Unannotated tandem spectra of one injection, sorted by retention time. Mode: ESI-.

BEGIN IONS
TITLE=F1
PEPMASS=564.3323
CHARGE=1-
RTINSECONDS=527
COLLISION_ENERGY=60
61.0681 12
61.9868 30
85.9041 13
116.0491 100
131.0365 17
144.0444 59
371.2916 18
END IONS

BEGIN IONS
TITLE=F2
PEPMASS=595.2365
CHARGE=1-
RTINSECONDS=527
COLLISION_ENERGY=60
87.0594 45
122.8927 100
128.0103 49
168.1118 55
END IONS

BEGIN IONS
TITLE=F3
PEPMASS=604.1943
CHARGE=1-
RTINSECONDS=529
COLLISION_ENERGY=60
55.0857 9
61.9868 23
62.0615 11
75.9150 10
80.8933 12
99.9823 11
106.9419 10
125.8718 100
155.9746 15
157.8625 20
200.2389 12
219.0073 13
465.7210 14
576.1403 12
END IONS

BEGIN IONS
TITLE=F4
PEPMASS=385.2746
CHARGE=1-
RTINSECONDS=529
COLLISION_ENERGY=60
51.9156 48
58.9617 49
67.9300 60
78.9368 55
135.0435 100
144.1559 67
233.8950 63
293.7487 83
END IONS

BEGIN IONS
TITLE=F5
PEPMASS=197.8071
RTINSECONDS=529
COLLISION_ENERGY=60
61.9868 55
82.7019 8
84.5373 11
92.3426 15
95.4716 9
160.8406 38
162.8381 100
END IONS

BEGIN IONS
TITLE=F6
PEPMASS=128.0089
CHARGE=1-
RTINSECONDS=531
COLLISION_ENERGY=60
63.9758 87
92.3420 100
101.7041 82
END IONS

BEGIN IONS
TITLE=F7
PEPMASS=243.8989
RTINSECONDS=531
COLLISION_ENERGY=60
61.9869 100
89.9242 1
END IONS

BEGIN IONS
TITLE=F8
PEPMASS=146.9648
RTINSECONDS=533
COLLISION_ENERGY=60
58.9573 3
61.9869 100
87.9238 7
END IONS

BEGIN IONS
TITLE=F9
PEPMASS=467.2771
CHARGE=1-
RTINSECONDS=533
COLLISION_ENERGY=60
78.9575 100
96.9588 9
96.9680 4
280.6948 4
407.9387 4
END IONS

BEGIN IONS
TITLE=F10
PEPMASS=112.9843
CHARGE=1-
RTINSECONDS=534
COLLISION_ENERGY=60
59.7957 5
60.4961 5
63.1998 6
83.1275 6
92.7632 5
97.9299 100
END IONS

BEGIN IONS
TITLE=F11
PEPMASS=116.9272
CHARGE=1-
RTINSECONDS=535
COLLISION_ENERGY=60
99.9243 100
100.9244 12
116.9271 12
END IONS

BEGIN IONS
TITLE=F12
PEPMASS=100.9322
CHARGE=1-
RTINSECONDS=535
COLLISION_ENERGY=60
99.9243 100
100.9244 9
100.9320 6
100.9594 3
END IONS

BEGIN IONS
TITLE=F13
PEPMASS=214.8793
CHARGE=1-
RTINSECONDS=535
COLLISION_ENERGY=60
55.9509 10
61.9870 97
91.0285 14
99.9239 15
122.8931 100
144.0076 90
144.9261 13
END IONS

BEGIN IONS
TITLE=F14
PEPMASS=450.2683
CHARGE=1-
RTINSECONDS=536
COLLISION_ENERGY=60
51.8666 17
61.6525 19
63.9609 49
68.7661 20
74.3479 19
79.2050 20
92.3431 100
99.9846 36
101.7975 20
113.8134 19
126.9525 18
191.6625 20
205.7518 21
END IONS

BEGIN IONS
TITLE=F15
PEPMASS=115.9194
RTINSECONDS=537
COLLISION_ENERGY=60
97.9297 2
99.9243 100
100.9244 3
115.9193 9
END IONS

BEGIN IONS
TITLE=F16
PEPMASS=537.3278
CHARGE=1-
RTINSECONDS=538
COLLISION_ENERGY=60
50.9015 58
91.9277 60
96.9586 100
268.1313 66
373.6530 63
385.7860 65
521.1460 75
END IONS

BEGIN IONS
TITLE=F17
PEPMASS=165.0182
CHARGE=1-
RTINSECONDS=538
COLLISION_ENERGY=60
59.7395 61
81.3536 57
89.9243 100
127.4804 71
END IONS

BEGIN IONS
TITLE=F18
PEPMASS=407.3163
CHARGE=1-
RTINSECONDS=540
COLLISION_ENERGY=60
70.9103 76
269.7206 93
366.6691 94
383.2606 100
END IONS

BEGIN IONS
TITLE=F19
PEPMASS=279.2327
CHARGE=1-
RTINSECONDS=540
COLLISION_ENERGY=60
58.9325 74
134.8933 93
246.2105 90
279.2317 100
END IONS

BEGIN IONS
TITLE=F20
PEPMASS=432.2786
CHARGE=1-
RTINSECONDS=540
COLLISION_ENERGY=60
93.8995 68
107.0155 100
170.9823 71
302.1241 74
396.9442 66
END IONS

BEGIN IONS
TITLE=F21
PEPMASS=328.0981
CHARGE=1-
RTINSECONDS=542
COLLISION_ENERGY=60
54.8673 4
58.5334 4
61.9867 6
92.3412 9
99.9243 100
104.7594 4
213.3030 5
END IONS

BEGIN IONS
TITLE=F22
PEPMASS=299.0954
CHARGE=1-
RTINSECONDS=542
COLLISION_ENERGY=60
93.9267 3
99.9243 100
115.9195 15
116.9272 77
117.9272 4
284.8987 4
292.6935 4
END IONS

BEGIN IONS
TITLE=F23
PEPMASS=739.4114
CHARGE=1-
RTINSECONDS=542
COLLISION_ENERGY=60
59.0123 100
71.0122 84
78.9578 90
312.2114 84
343.8390 84
453.9579 85
537.8922 73
568.1445 83
END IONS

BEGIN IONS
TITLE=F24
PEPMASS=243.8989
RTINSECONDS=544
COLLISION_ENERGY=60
61.9869 100
89.9241 3
92.3429 5
END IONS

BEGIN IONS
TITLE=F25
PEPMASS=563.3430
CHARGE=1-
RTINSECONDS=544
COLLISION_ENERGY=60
51.3520 71
55.2967 92
56.2030 71
85.6366 72
91.6041 69
92.3413 87
126.7736 82
141.1382 78
209.4734 71
265.2871 100
306.0403 72
END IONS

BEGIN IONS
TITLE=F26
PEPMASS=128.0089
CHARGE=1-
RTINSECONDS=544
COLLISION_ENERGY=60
62.1982 60
64.7686 66
90.2464 67
90.2829 87
90.5129 69
92.3408 100
92.3457 78
108.8664 78
END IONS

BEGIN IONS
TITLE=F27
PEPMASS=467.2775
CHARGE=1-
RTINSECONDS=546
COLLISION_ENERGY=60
61.9870 1
78.9575 100
96.9584 4
96.9682 2
128.8702 1
152.9945 2
221.0815 1
288.2383 1
END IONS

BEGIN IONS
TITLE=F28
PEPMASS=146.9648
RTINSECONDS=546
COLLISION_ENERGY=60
58.9575 2
61.9869 100
87.9238 4
92.3427 1
END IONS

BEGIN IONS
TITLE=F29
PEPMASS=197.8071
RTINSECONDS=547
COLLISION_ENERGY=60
54.0424 7
61.9868 32
67.0983 9
79.0942 7
131.1420 7
135.9681 8
160.8414 33
162.8380 100
END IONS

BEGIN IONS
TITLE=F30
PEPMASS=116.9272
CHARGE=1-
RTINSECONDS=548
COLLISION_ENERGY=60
99.9243 100
100.9244 11
116.9271 13
END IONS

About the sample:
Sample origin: Rattus norvegicus
MS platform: Thermo Q Exactive Orbitrap
This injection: dose: 100 mg/kg body weight; health: CCl4-induced liver fibrosis; material: feces; time: 2 weeks; sample source: Sily; concentration: 100 mg/kg (body weight)
Project: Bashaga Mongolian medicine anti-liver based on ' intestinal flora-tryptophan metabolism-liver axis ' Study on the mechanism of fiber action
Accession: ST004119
